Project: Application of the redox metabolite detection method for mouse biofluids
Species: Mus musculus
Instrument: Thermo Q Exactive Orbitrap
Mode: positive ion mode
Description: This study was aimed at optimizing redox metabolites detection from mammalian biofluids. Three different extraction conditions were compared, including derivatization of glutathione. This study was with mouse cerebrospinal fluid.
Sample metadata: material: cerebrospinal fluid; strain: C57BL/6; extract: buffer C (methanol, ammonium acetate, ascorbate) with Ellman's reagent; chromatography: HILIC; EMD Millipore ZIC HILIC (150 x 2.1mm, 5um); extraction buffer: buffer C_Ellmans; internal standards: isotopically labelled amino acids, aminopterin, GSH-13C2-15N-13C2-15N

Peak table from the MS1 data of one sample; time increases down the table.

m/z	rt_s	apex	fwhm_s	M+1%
901.802	283	2.7e4	49	-
117.139	283	2.3e4	10	-
848.767	284	6.3e4	60	-
242.222	284	5.1e4	41	-
319.284	284	2.7e4	81	-
220.177	284	2.5e4	35	-
193.122	284	2.3e4	12	-
796.736	286	4.1e4	56	-
298.184	286	3.9e4	22	-
139.075	286	3.4e4	32	-
138.055	286	3.0e4	57	-
167.081	286	2.6e4	34	-
279.180	286	2.3e4	16	-
685.615	286	2.3e4	10	-
306.300	286	2.3e4	21	-
416.110	287	7.9e4	28	-
355.116	287	4.0e4	96	-
823.756	287	3.3e4	41	-
820.737	287	3.1e4	63	-
369.351	287	2.3e4	25	-
595.957	287	2.2e4	12	-
116.016	287	1.9e4	12	-
141.066	289	6.8e4	38	-
218.138	289	5.2e4	22	-
875.786	289	3.3e4	44	-
864.798	289	2.7e4	57	-
313.175	289	2.6e4	26	-
158.081	289	2.3e4	24	-
193.083	290	1.0e5	21	-
237.196	290	9.4e4	47	-
904.829	290	8.4e4	83	-
930.847	290	6.1e4	84	-
654.565	290	3.4e4	21	-
510.311	290	3.4e4	120	-
612.181	290	3.2e4	98	-
185.165	290	3.1e4	105	-
125.107	290	3.0e4	80	-
490.400	290	3.0e4	21	-
422.383	290	2.8e4	74	-
72.081	290	2.6e4	18	-
411.178	290	2.5e4	10	-
838.781	290	2.5e4	40	-
834.753	290	2.5e4	12	-
878.813	292	6.7e4	43	-
471.105	292	5.5e4	59	-
244.190	292	4.8e4	59	-
378.357	292	4.2e4	111	-
354.123	292	3.9e4	127	-
214.253	292	3.6e4	102	-
242.284	292	3.3e4	54	-
227.175	292	3.1e4	35	-
906.842	292	3.1e4	50	-
332.005	292	2.6e4	19	-
90.659	292	1.9e4	10	-
149.060	293	5.1e4	60	-
74.098	293	4.2e4	24	-
370.431	293	3.9e4	32	-
176.105	293	3.8e4	12	-
120.044	293	2.7e4	66	-
445.119	293	2.6e4	24	-
205.137	293	2.6e4	46	-
850.783	295	6.3e4	50	72
140.079	295	5.7e4	19	-
533.387	295	3.7e4	109	-
527.434	295	2.2e4	16	-
111.081	296	1.0e5	18	-
496.938	296	6.2e4	65	-
326.378	296	3.7e4	105	-
448.349	296	3.5e4	160	-
794.720	296	3.2e4	75	69
415.098	296	3.2e4	22	-
404.235	296	3.0e4	78	-
247.227	296	2.9e4	7	-
127.075	296	2.7e4	19	-
431.093	296	2.5e4	10	-
174.107	296	2.2e4	12	-
658.509	296	2.2e4	7	-
118.065	298	3.9e4	34	-
203.143	298	3.1e4	56	-
154.097	299	4.6e4	22	-
199.116	299	4.4e4	15	-
158.190	299	3.2e4	53	-
439.381	299	2.7e4	10	-
425.364	299	2.3e4	21	-
194.084	300	1.0e5	53	-
600.519	300	6.5e4	95	-
822.753	300	5.4e4	68	-
846.903	300	5.2e4	37	-
905.834	300	4.8e4	63	-
577.413	300	4.0e4	77	-
146.117	300	3.6e4	24	-
284.331	300	3.2e4	115	-
135.080	300	3.0e4	22	-
849.771	300	3.0e4	46	-
810.751	300	2.9e4	47	-
275.258	300	2.9e4	66	-
862.783	300	2.9e4	19	-
572.085	300	2.7e4	10	-
223.063	300	2.3e4	18	-
129.110	300	2.2e4	9	-
